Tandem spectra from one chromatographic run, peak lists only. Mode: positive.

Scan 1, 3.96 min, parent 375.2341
143.0828: 0.446, 143.1043: 0.525
151.0398: 0.535, 154.9837: 0.545
161.1339: 0.555, 169.0507: 0.881
217.1316: 0.475, 232.1309: 0.535
265.0916: 0.515, 272.0585: 0.466
277.1011: 0.565, 292.1221: 0.466
295.1901: 1.000, 308.1401: 0.574
315.1601: 0.545, 319.1085: 0.574
347.1386: 0.456, 373.2012: 0.604

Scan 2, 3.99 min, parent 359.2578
105.0702: 0.404, 110.0423: 0.485
111.1412: 0.346, 121.0968: 0.353
141.0666: 0.434, 145.0059: 0.382
194.9811: 0.456, 196.0916: 0.470
209.0438: 0.353, 213.1239: 0.338
227.1338: 0.434, 251.1706: 0.382
279.1009: 0.470, 280.1978: 0.390
321.1993: 0.397, 333.1835: 0.346
357.1769: 0.500, 357.2036: 1.000

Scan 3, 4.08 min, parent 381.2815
299.0342: 0.041, 365.1969: 0.043
379.2440: 1.000

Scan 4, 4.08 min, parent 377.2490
129.0646: 0.138, 159.1175: 0.190
178.0938: 0.142, 187.1518: 0.163
195.0672: 0.193, 201.0189: 0.147
210.8750: 0.142, 219.1449: 0.151
240.0853: 0.142, 245.7931: 0.151
267.0755: 0.166, 283.1204: 0.157
283.2176: 0.142, 287.2073: 0.145
289.1839: 0.160, 341.2274: 0.142
341.2752: 0.163, 375.2127: 1.000

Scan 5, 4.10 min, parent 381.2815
378.2385: 0.048, 379.2453: 1.000

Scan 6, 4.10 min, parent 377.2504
137.0579: 0.315, 138.9728: 0.394
149.1291: 0.479, 157.0871: 0.285
161.0881: 0.327, 177.0568: 0.297
195.0783: 0.285, 199.1481: 0.309
202.1549: 0.370, 204.0241: 0.345
204.0752: 0.315, 234.1155: 0.315
241.1844: 0.297, 252.9020: 0.297
292.9257: 0.376, 295.1953: 0.309
325.2138: 0.285, 375.2116: 1.000

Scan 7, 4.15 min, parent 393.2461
193.0782: 0.224, 219.1129: 0.255
235.1318: 0.288, 249.1466: 1.000
250.1516: 0.742, 271.1009: 0.202
277.1410: 0.202, 279.1542: 0.521
288.0341: 0.199, 296.1808: 0.199
299.7538: 0.196, 309.1605: 0.343
315.1550: 0.242, 323.1810: 0.497
347.1805: 0.853, 375.2079: 0.343
391.1354: 0.236, 391.2043: 0.656

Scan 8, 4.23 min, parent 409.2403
110.0329: 0.195, 137.0555: 0.264
179.1041: 0.212, 193.1190: 0.195
222.1561: 0.165, 235.1295: 0.222
249.1432: 0.355, 250.1516: 0.168
277.1389: 0.183, 278.1463: 0.173
279.1561: 1.000, 280.1567: 0.444
331.1832: 0.309, 332.1898: 0.185
344.2393: 0.165, 363.1724: 0.425
406.2592: 0.225, 407.2730: 0.405

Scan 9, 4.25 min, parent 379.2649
109.1005: 0.071, 129.0713: 0.078
163.1081: 0.086, 195.0699: 0.067
218.1770: 0.074, 221.1107: 0.130
245.1102: 0.067, 279.2489: 0.065
299.1894: 0.077, 300.1536: 0.065
305.0708: 0.065, 331.1883: 0.145
334.1649: 0.068, 339.7619: 0.072
341.2110: 0.098, 343.2486: 0.071
363.1799: 0.065, 377.2297: 1.000

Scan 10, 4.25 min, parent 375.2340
135.1168: 0.949, 142.0753: 0.729
143.0924: 0.949, 146.1128: 0.695
151.0765: 0.763, 207.0542: 0.746
207.1373: 0.864, 218.9067: 0.848
221.1297: 0.848, 236.8519: 0.695
239.0993: 0.780, 270.1547: 0.763
290.2000: 1.000, 294.9558: 0.763
297.2367: 0.848, 331.2037: 0.763
365.0446: 0.966, 373.2024: 0.814

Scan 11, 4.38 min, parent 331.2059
92.9571: 0.385, 125.0933: 0.459
144.9937: 0.410, 168.0893: 0.467
175.1080: 0.435, 180.9174: 0.459
191.1038: 0.394, 193.1231: 0.394
194.0730: 0.459, 213.1234: 0.435
249.1742: 0.435, 255.1570: 0.689
269.2228: 0.500, 271.2263: 0.410
272.1437: 0.484, 279.0890: 0.500
317.2231: 0.558, 329.1674: 1.000

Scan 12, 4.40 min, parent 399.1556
280.0995: 0.096, 287.1190: 0.088
296.1267: 0.097, 307.0804: 0.088
308.0922: 0.159, 323.1129: 0.143
335.0768: 0.127, 339.1129: 0.217
340.1199: 0.219, 352.0839: 0.083
355.1406: 0.169, 356.1524: 0.100
366.1003: 0.104, 367.1074: 1.000
368.1112: 0.208, 396.2459: 0.119
397.1995: 0.107, 397.2488: 0.103

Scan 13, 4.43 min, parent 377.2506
133.0632: 0.221, 179.9657: 0.158
185.0934: 0.158, 223.1299: 0.201
235.1298: 0.977, 236.1324: 0.210
249.1485: 0.172, 258.9415: 0.175
289.1149: 0.282, 290.1855: 0.279
291.1924: 0.273, 295.1915: 0.198
299.1602: 0.167, 329.1641: 0.241
352.1439: 0.175, 359.1363: 0.187
374.1995: 0.201, 375.2101: 1.000

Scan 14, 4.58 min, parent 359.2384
99.0387: 0.305, 109.0984: 0.299
136.9715: 0.325, 143.0733: 0.318
164.1070: 1.000, 165.1120: 0.539
189.0898: 0.558, 190.0865: 0.351
197.0317: 0.312, 248.0917: 0.331
258.2599: 0.416, 275.1862: 0.331
288.9197: 0.312, 308.2659: 0.370
341.2051: 0.461, 356.7040: 0.325
357.1996: 0.954, 357.2550: 0.941

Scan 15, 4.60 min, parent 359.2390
100.0734: 0.372, 133.1000: 0.407
137.0671: 0.393, 139.1136: 0.457
154.0362: 0.386, 179.1098: 0.486
245.1662: 0.443, 256.1183: 0.357
283.0432: 0.464, 288.1794: 0.364
303.1090: 0.479, 303.1901: 0.457
320.1832: 0.372, 327.0179: 0.393
332.2166: 0.736, 335.0786: 0.357
341.1343: 0.536, 357.2056: 1.000

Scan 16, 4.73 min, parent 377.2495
189.0844: 0.113, 203.1011: 0.106
209.1127: 0.098, 223.1266: 0.177
224.1052: 0.079, 236.1357: 0.112
261.1446: 0.108, 277.1741: 0.074
280.3042: 0.078, 291.1613: 0.141
299.1520: 0.089, 301.1792: 0.071
303.1867: 0.090, 319.1866: 0.097
331.1852: 0.353, 359.2134: 0.152
360.2254: 0.097, 375.2123: 1.000

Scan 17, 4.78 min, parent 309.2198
121.0612: 0.205, 149.0926: 0.834
166.0924: 0.210, 166.1103: 0.133
194.1243: 0.177, 207.0979: 0.081
230.9550: 0.102, 235.1290: 1.000
236.1312: 0.112, 237.1340: 0.086
261.0406: 0.107, 264.1956: 0.085
291.1891: 0.273, 292.1986: 0.081
293.2123: 0.255, 294.2113: 0.088
307.1579: 0.148, 307.2273: 0.085

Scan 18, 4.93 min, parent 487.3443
127.1112: 0.046, 164.1057: 1.000
165.1086: 0.215, 190.0857: 0.113
346.2356: 0.249, 347.2401: 0.057
374.2324: 0.646, 375.2329: 0.267
376.2349: 0.046

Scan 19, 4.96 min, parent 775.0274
407.2733: 0.051, 523.3160: 1.000
523.8165: 0.646, 524.3175: 0.224
524.8232: 0.084, 525.3152: 0.051

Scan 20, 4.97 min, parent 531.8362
121.0605: 0.103, 164.1046: 0.083
272.1440: 0.061, 281.1512: 0.067
323.1781: 0.063, 346.2022: 0.101
367.6617: 0.063, 374.2397: 0.106
380.1381: 0.070, 385.7309: 0.068
391.2346: 0.077, 394.1848: 0.059
402.7018: 0.064, 440.2433: 0.088
527.3267: 0.107, 528.3301: 1.000
529.3325: 0.559, 530.3093: 0.110

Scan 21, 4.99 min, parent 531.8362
164.1041: 0.182, 165.1096: 0.077
178.0912: 0.071, 185.0530: 0.057
220.0243: 0.086, 220.0439: 0.065
333.1471: 0.064, 339.6631: 0.059
341.1870: 0.101, 372.1750: 0.056
392.1832: 0.069, 402.7130: 0.068
432.2475: 0.121, 433.7448: 0.058
527.3314: 0.067, 528.3323: 1.000
529.3344: 0.497, 530.3243: 0.055

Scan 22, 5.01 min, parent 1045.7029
526.3243: 0.772, 527.3264: 0.213
538.3162: 0.095, 541.2803: 0.059
542.2977: 1.000, 543.3014: 0.461
544.3029: 0.163, 545.2995: 0.049
548.3065: 0.092

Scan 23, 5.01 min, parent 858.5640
164.1164: 0.106, 208.1097: 0.087
223.1351: 0.082, 347.1465: 0.099
355.6678: 0.099, 374.2334: 0.089
385.1100: 0.087, 407.2600: 0.082
486.2451: 0.099, 487.3218: 0.156
489.3132: 0.085, 523.8367: 0.083
526.3270: 1.000, 527.3274: 0.319
528.3269: 0.122, 548.3055: 0.167
668.9177: 0.089, 856.5912: 0.120

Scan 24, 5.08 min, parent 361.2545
143.1567: 0.132, 147.1153: 0.145
153.9696: 0.129, 159.1141: 0.148
169.1025: 0.235, 183.1102: 0.161
187.9640: 0.158, 213.1353: 0.164
219.1070: 0.145, 222.9744: 0.135
239.1424: 0.135, 247.1710: 0.180
257.0492: 0.141, 273.0740: 0.135
281.1606: 0.138, 323.1209: 0.132
341.1647: 0.138, 359.2180: 1.000

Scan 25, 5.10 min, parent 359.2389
107.0832: 0.388, 116.9325: 0.319
157.0873: 0.438, 163.1084: 0.350
169.0640: 0.325, 193.0878: 0.350
235.1504: 0.344, 266.0328: 0.363
267.1474: 0.319, 275.1615: 0.412
283.1744: 0.319, 288.9234: 0.325
303.2378: 0.350, 321.2367: 0.381
338.9119: 0.331, 357.1417: 0.619
357.2019: 0.844, 357.2598: 1.000

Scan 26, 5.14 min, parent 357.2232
105.0683: 1.000, 123.0387: 0.563
125.9366: 0.552, 158.9338: 0.621
180.8752: 0.540, 191.1348: 0.517
223.0819: 0.586, 257.1934: 0.529
275.1520: 0.724, 276.1642: 0.517
279.1598: 0.931, 288.9151: 0.529
290.7162: 0.517, 293.2107: 0.931
303.2588: 0.563, 325.1940: 0.552
334.1984: 0.621, 355.1753: 0.632

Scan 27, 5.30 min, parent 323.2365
107.0848: 0.212, 111.0817: 0.158
151.0353: 0.512, 193.0652: 0.155
231.9187: 0.165, 239.1853: 0.220
243.2852: 0.245, 257.1832: 0.288
274.1900: 0.190, 275.1566: 0.195
275.1978: 1.000, 277.1727: 0.230
277.2161: 0.197, 279.2322: 0.207
303.2305: 0.210, 308.1891: 0.190
321.2023: 0.330, 321.2363: 0.377

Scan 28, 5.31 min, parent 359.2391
129.0699: 0.151, 173.1353: 0.160
189.0953: 0.189, 197.1323: 0.290
219.0952: 0.148, 247.0990: 0.154
257.1832: 0.145, 258.0969: 0.142
267.1371: 0.175, 275.1593: 0.260
279.1931: 1.000, 280.1898: 0.257
291.0618: 0.154, 299.2130: 0.151
320.2116: 0.151, 331.2206: 0.145
343.2412: 0.154, 357.1897: 0.192

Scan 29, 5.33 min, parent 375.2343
179.1014: 0.105, 180.1020: 0.083
235.1304: 0.074, 263.1615: 0.106
264.1560: 0.078, 279.1927: 0.274
290.1876: 0.276, 291.1816: 0.090
295.1588: 0.210, 301.1817: 0.103
313.1631: 0.127, 329.1707: 1.000
330.1718: 0.282, 358.2054: 0.095
359.2209: 0.168, 360.2294: 0.169
373.1652: 0.150, 373.1954: 0.219

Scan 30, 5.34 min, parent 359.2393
279.1908: 1.000, 280.1943: 0.169

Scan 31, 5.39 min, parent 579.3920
203.1467: 0.044, 263.1293: 0.043
279.1933: 0.117, 280.1963: 0.154
295.1601: 0.116, 301.1712: 0.253
313.1656: 0.056, 317.1814: 0.042
320.2276: 0.051, 321.1365: 0.120
321.2387: 0.049, 323.2191: 1.000
324.2196: 0.196, 325.1710: 0.067
325.2113: 0.050, 335.1557: 0.042
402.1759: 0.044, 563.3250: 0.064

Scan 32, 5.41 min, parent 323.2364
107.0831: 0.707, 137.0975: 0.505
146.1827: 0.505, 159.1193: 0.455
161.1345: 0.707, 163.0421: 0.525
164.1150: 0.465, 193.0627: 0.475
199.1339: 0.717, 203.0899: 0.545
205.0973: 0.465, 229.2021: 0.475
241.2061: 0.596, 247.9604: 0.525
276.1987: 0.515, 277.2128: 0.505
321.1310: 1.000, 321.2394: 0.687

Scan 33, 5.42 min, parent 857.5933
295.1533: 0.048, 301.1732: 1.000
302.1788: 0.154, 313.1708: 0.041
579.3549: 0.101, 580.3640: 0.053

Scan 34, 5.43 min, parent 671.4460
301.1746: 1.000, 302.1774: 0.185
415.2064: 0.130

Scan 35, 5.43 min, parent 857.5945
301.1100: 0.041, 301.1737: 1.000
302.1777: 0.222, 557.3648: 0.050
573.3450: 0.053, 579.3566: 0.097
580.3666: 0.078, 581.3746: 0.052
599.3066: 0.064

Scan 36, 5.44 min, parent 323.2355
103.1168: 0.319, 105.0686: 0.331
121.1012: 0.325, 139.0809: 0.344
140.0496: 0.394, 147.1186: 0.312
151.1208: 0.356, 155.1104: 0.331
161.1013: 0.331, 163.1108: 0.494
179.1481: 0.356, 232.1829: 0.337
257.1932: 0.325, 262.9803: 0.331
275.2041: 0.506, 277.2145: 1.000
321.2014: 0.494, 321.2468: 0.694

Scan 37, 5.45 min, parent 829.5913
301.1740: 0.275, 573.3420: 1.000
574.3443: 0.393, 575.2766: 0.041
575.3523: 0.058, 576.3453: 0.051
579.3599: 0.166

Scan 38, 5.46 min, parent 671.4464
301.1736: 1.000, 302.1763: 0.173
415.2067: 0.117, 416.2095: 0.049

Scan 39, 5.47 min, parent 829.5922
301.1729: 0.192, 437.1662: 0.042
454.9858: 0.048, 496.3136: 0.046
573.1545: 0.048, 573.3435: 1.000
574.3463: 0.370, 575.3525: 0.044
576.3684: 0.053, 579.3561: 0.185

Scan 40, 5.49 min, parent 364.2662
117.0702: 0.390, 125.0958: 0.298
128.0650: 0.390, 137.1511: 0.319
139.0407: 0.355, 161.0129: 0.298
167.0899: 0.305, 189.1229: 0.326
191.1042: 0.291, 192.1236: 0.312
193.1208: 0.319, 220.1130: 0.291
321.1351: 0.383, 339.1572: 0.355
344.2010: 0.341, 348.2636: 0.298
362.0887: 0.355, 362.2357: 1.000

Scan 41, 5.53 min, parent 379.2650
97.0758: 0.373, 158.1090: 0.421
161.0658: 0.421, 205.0943: 0.444
216.1504: 0.381, 225.0806: 0.405
234.1621: 0.373, 239.0963: 0.389
269.2134: 0.389, 279.1895: 0.397
291.1943: 0.421, 299.1584: 0.603
302.1639: 0.492, 313.1707: 1.000
343.1787: 0.532, 345.2465: 0.587
357.0276: 0.405, 377.2176: 0.810

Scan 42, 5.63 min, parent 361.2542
152.0664: 0.101, 159.0563: 0.075
173.1300: 0.091, 198.0947: 0.089
205.1198: 0.084, 227.1005: 0.078
257.1225: 0.076, 261.1594: 0.088
269.1055: 0.076, 281.1911: 0.078
283.2039: 0.094, 289.1159: 0.078
294.2349: 0.075, 300.2155: 0.093
310.3170: 0.088, 318.2131: 0.076
345.2499: 0.075, 359.2183: 1.000

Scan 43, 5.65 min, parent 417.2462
129.0667: 0.580, 151.1107: 0.617
179.0671: 0.704, 192.9878: 0.679
203.0498: 0.679, 221.1089: 0.617
228.1214: 0.802, 257.1512: 0.963
265.2310: 0.704, 297.1405: 0.605
299.1768: 0.605, 319.2222: 0.580
321.1371: 0.864, 321.2024: 1.000
339.2138: 0.988, 343.2263: 0.617
383.2157: 0.815, 400.1660: 0.642

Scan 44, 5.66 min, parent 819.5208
221.0543: 0.057, 321.1423: 0.169
421.2312: 1.000, 422.2329: 0.281
423.2350: 0.041

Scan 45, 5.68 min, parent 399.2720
101.0934: 0.053, 199.0716: 0.671
200.0722: 0.043, 225.0879: 0.041
255.1349: 0.055, 299.1603: 1.000
300.1643: 0.123, 363.2497: 0.092
397.2903: 0.049

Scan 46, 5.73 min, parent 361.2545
145.0900: 0.174, 163.0768: 0.276
251.0928: 0.229, 279.1491: 0.273
321.1782: 0.255, 359.2192: 1.000

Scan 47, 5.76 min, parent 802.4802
137.9801: 0.543, 203.1044: 0.543
255.1674: 0.500, 275.0978: 0.617
278.2295: 0.468, 283.9521: 0.479
305.2272: 0.479, 337.1703: 0.468
351.1187: 0.521, 361.1980: 0.479
409.2971: 1.000, 410.2791: 0.490
422.2253: 0.745, 425.4213: 0.575
449.1843: 0.500, 461.9836: 0.479
491.2354: 0.553, 749.0518: 0.521

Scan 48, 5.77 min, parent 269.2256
95.0855: 0.097, 123.0850: 0.104
133.1021: 0.098, 143.1047: 0.109
147.1162: 0.098, 149.1284: 0.144
150.1365: 0.109, 159.1185: 0.171
177.1270: 0.157, 179.0197: 0.104
179.1415: 1.000, 180.1448: 0.131
194.1597: 0.131, 195.1371: 0.211
222.1597: 0.142, 223.1659: 0.120
234.1311: 0.106, 251.1962: 0.146

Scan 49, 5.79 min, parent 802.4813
176.0625: 0.662, 180.9365: 0.677
227.0588: 0.677, 273.1598: 0.677
301.1444: 0.677, 338.1244: 0.646
356.1221: 0.646, 365.2161: 0.785
376.1897: 1.000, 409.3075: 0.692
410.2988: 0.646, 446.0970: 0.677
467.2424: 0.831, 554.3046: 0.692
664.3237: 0.677, 690.9998: 0.708
712.9090: 0.631, 798.4724: 0.677

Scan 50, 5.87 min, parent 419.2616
122.0592: 0.066, 178.1010: 0.061
179.0678: 0.098, 219.0967: 0.403
220.1020: 0.128, 221.1370: 0.073
246.1209: 0.092, 263.1512: 0.066
265.1437: 0.061, 275.0180: 0.090
275.2076: 0.065, 307.1833: 0.135
321.2063: 0.087, 339.2157: 1.000
340.2139: 0.272, 350.0187: 0.069
383.2201: 0.063, 417.1662: 0.089

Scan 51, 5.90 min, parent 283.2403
95.0480: 0.172, 102.0442: 0.098
105.0762: 0.106, 109.0602: 0.143
111.0475: 0.102, 133.1045: 0.139
137.0575: 0.154, 149.1322: 0.146
163.1474: 0.174, 175.1419: 0.163
177.1657: 0.148, 179.1422: 1.000
180.1473: 0.165, 195.1705: 0.172
221.1493: 0.169, 222.1589: 0.306
239.1651: 0.135, 281.2054: 0.109

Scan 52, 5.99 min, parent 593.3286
93.0877: 0.254, 135.0435: 0.818
166.0826: 0.596, 189.1636: 0.388
220.0970: 0.622, 248.0882: 1.000
253.2087: 0.290, 260.1456: 0.280
279.1308: 0.570, 292.2177: 0.254
297.9299: 0.280, 358.7101: 0.332
377.2097: 0.352, 389.1701: 0.326
538.7263: 0.264, 543.3037: 0.311
557.3202: 0.710, 558.3199: 0.306

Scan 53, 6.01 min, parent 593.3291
135.0413: 0.668, 136.0319: 0.310
153.0531: 0.495, 166.0845: 0.960
179.0325: 0.252, 238.2185: 0.287
248.0890: 1.000, 258.2764: 0.367
264.1204: 0.261, 281.1444: 0.442
339.2145: 0.314, 373.2505: 0.274
429.2443: 0.283, 480.2435: 0.305
481.2410: 0.256, 557.3121: 0.557
558.3219: 0.341, 591.2726: 0.553

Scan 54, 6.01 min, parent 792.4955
189.1254: 0.354, 219.0964: 0.504
235.1170: 0.354, 264.1754: 0.320
265.1078: 0.327, 287.1771: 0.320
323.2138: 0.327, 332.1485: 0.320
345.1871: 0.415, 361.2311: 1.000
419.2403: 0.565, 420.2878: 0.442
451.2591: 0.531, 455.1564: 0.408
455.2352: 0.327, 504.8160: 0.360
531.9435: 0.408, 539.1794: 0.360

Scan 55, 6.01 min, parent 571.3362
136.0692: 0.479, 145.1160: 0.470
171.0180: 0.436, 190.0901: 0.479
202.0607: 0.914, 207.0398: 0.436
234.1152: 0.470, 289.1971: 0.453
315.0954: 1.000, 359.2119: 0.436
361.2355: 0.632, 404.7136: 0.667
410.2313: 0.564, 414.2618: 0.649
426.2253: 0.470, 458.2586: 0.607
553.3049: 0.667, 569.2955: 0.778

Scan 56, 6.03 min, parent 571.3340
135.0789: 0.772, 202.0609: 0.614
204.0660: 0.480, 288.9270: 0.433
298.1237: 0.515, 308.1802: 0.386
361.2297: 0.439, 408.2299: 1.000
414.2581: 0.532, 415.2614: 0.526
419.2407: 0.585, 426.2337: 0.591
458.2683: 0.989, 459.2682: 0.714
553.2985: 0.795, 568.2641: 0.684
569.2846: 0.421, 569.3188: 0.667

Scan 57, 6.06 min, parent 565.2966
80.0669: 0.508, 135.0415: 0.600
166.0846: 0.659, 228.2029: 0.450
248.0914: 1.000, 257.0495: 0.459
279.2392: 0.459, 293.1678: 0.475
293.2058: 0.858, 297.1307: 0.492
305.0569: 0.558, 362.2289: 0.617
400.7281: 0.575, 408.0644: 0.459
443.3185: 0.483, 529.2817: 0.475
554.1968: 0.459, 563.3152: 0.492

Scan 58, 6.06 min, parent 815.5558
164.1087: 0.772, 227.9534: 0.737
277.1479: 0.754, 295.1271: 0.825
301.0788: 0.825, 319.0165: 0.895
343.2158: 0.720, 361.2333: 0.825
401.2303: 1.000, 409.8636: 0.807
435.3133: 0.966, 442.3175: 0.860
478.2773: 0.754, 498.5179: 0.754
539.0508: 0.842, 561.3321: 0.966
796.5220: 0.790, 811.4259: 0.790

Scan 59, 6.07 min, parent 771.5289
118.0608: 0.530, 205.0802: 0.542
226.9497: 0.626, 271.2094: 0.554
282.0533: 0.651, 314.1755: 0.566
333.1763: 0.795, 359.2213: 0.554
361.2323: 0.542, 362.2440: 0.578
379.7350: 0.518, 385.2389: 1.000
388.1704: 0.615, 435.2829: 0.554
436.3022: 0.542, 604.7006: 0.542
659.3929: 0.530, 673.2435: 0.566

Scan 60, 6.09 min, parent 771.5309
263.0510: 0.500, 273.9331: 0.500
282.9228: 0.633, 301.1786: 1.000
319.1015: 0.578, 361.2253: 0.933
372.1634: 0.500, 387.2491: 0.511
429.2743: 0.478, 431.2488: 0.500
435.8612: 0.489, 449.1157: 0.522
449.2676: 0.556, 454.7260: 0.533
539.2583: 0.734, 566.9001: 0.522
631.2476: 0.556, 726.6257: 0.655

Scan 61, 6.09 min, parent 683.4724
123.0803: 0.272, 125.0222: 0.266
159.1116: 0.285, 207.1373: 0.304
226.0790: 0.279, 243.1233: 0.355
294.2180: 0.298, 319.2153: 0.266
343.2229: 0.298, 361.2312: 1.000
362.2361: 0.469, 393.1147: 0.317
419.1749: 0.272, 443.6618: 0.285
447.2113: 0.279, 453.7334: 0.317
499.2688: 0.329, 680.4609: 0.462

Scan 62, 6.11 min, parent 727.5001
202.1152: 0.311, 232.1462: 0.281
265.1923: 0.329, 279.8113: 0.299
294.9320: 0.365, 319.1584: 0.311
361.2372: 1.000, 385.2386: 0.658
386.1963: 0.341, 388.1871: 0.479
393.2963: 0.311, 431.1290: 0.323
439.1417: 0.323, 440.1962: 0.293
538.3021: 0.287, 587.3925: 0.329
621.3408: 0.305, 715.7117: 0.299

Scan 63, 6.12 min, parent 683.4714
101.0955: 0.400, 139.1089: 0.400
311.0891: 0.653, 344.2303: 0.826
346.2790: 0.391, 347.2152: 0.513
353.1796: 0.400, 355.2210: 0.409
361.2315: 1.000, 372.1404: 0.435
376.2146: 0.478, 376.2522: 0.391
383.2450: 0.409, 397.0952: 0.391
436.1854: 0.391, 479.2176: 0.522
538.1727: 0.400, 623.0486: 0.478

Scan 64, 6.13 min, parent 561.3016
135.0438: 0.509, 149.1282: 0.327
153.0507: 0.392, 166.0829: 1.000
211.1901: 0.333, 220.0981: 0.485
248.0920: 0.427, 249.0920: 0.403
291.1943: 0.480, 293.2005: 0.655
322.2486: 0.351, 361.2321: 0.327
381.1516: 0.351, 390.2661: 0.421
412.2466: 0.503, 448.2348: 0.427
503.3149: 0.439, 525.2985: 0.532

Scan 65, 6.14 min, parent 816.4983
267.0429: 0.401, 319.1193: 0.360
335.1880: 0.483, 361.2296: 1.000
435.1593: 0.394, 443.2343: 0.377
480.8920: 0.353, 490.2554: 0.442
495.7262: 0.426, 563.5972: 0.369
569.2957: 0.401, 572.7628: 0.369
651.3521: 0.369, 652.3633: 0.360
694.3489: 0.483, 713.4212: 0.885
760.4120: 0.401, 762.8453: 0.377

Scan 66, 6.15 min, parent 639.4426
301.1392: 0.081, 302.1390: 0.063
361.2342: 1.000, 362.2349: 0.229
363.2365: 0.080

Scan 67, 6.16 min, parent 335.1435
109.0278: 0.311, 142.0776: 0.262
149.0912: 0.524, 161.1339: 0.287
185.0448: 0.555, 192.1123: 0.299
210.9847: 0.268, 211.0599: 0.287
255.0968: 0.262, 257.0683: 0.299
258.2791: 0.463, 275.2820: 0.250
279.2322: 0.268, 289.1754: 0.494
291.1941: 0.268, 300.9092: 0.342
311.2083: 0.287, 333.2024: 1.000

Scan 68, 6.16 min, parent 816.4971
189.0543: 0.443, 288.1632: 0.451
327.1654: 0.443, 331.1892: 0.434
390.1976: 0.967, 408.2130: 0.443
429.9972: 0.402, 449.2379: 0.582
479.3045: 0.410, 678.3409: 1.000
679.3519: 0.500, 694.3250: 0.689
695.3338: 0.525, 713.4240: 0.721
714.4255: 0.689, 738.2654: 0.418
759.4267: 0.451, 762.4127: 0.434

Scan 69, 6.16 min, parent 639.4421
165.0521: 0.041, 301.1371: 0.050
335.1843: 0.060, 361.2331: 1.000
362.2391: 0.266, 553.2989: 0.043
637.3124: 0.044

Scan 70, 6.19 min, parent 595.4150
135.1099: 0.171, 143.1449: 0.247
148.1190: 0.191, 171.0623: 0.175
173.0883: 0.267, 199.0991: 0.195
235.1336: 0.347, 236.1318: 0.215
301.1395: 0.450, 309.2033: 1.000
318.2058: 0.191, 320.2404: 0.175
331.1630: 0.271, 337.2408: 0.175
353.1947: 0.267, 529.2714: 0.187
558.2288: 0.231, 592.2313: 0.203

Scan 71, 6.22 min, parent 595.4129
118.0628: 0.711, 149.0602: 0.724
161.0910: 0.671, 259.1139: 0.829
275.3183: 0.763, 301.1419: 0.895
308.2171: 0.645, 309.2137: 0.658
319.1690: 0.684, 335.2098: 0.697
353.1945: 0.816, 377.2148: 0.724
416.7145: 1.000, 473.2064: 0.724
481.2325: 0.829, 481.3067: 0.763
509.2671: 0.776, 517.2836: 0.658

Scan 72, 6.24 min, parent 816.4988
288.1583: 0.215, 289.1593: 0.211
390.1962: 1.000, 391.2003: 0.287
408.2058: 0.262, 449.2437: 0.187
538.2521: 0.275, 539.2580: 0.202
569.2875: 0.323, 646.3503: 0.221
678.3447: 0.300, 679.3533: 0.245
694.3411: 0.311, 695.3422: 0.257
713.4167: 0.692, 714.4296: 0.355
742.4180: 0.189, 759.4285: 0.385

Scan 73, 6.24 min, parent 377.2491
131.0857: 0.050, 189.0832: 0.051
201.1289: 0.049, 209.0436: 0.043
235.1262: 0.054, 249.1448: 0.089
261.1434: 0.053, 263.1620: 0.048
289.1386: 0.137, 301.1395: 1.000
302.1433: 0.136, 353.2056: 0.047
361.2362: 0.043, 375.2318: 0.053

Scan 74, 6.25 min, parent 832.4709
95.0471: 0.830, 158.9610: 0.811
239.1024: 0.906, 273.0937: 0.755
322.1628: 0.793, 355.0108: 0.811
363.2386: 0.736, 381.2448: 0.944
383.1280: 0.962, 450.2045: 1.000
463.1938: 0.830, 477.2501: 0.887
501.1693: 0.774, 545.0834: 0.830
607.3015: 0.793, 705.3398: 0.887
713.4291: 0.982, 830.4827: 1.000

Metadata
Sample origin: Cyanobacteria
Instrument: maXis
Preparation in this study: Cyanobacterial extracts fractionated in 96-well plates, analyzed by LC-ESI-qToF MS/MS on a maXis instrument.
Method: LC-ESI-qToF MS/MS, maXis
Title: Cyanobacteria
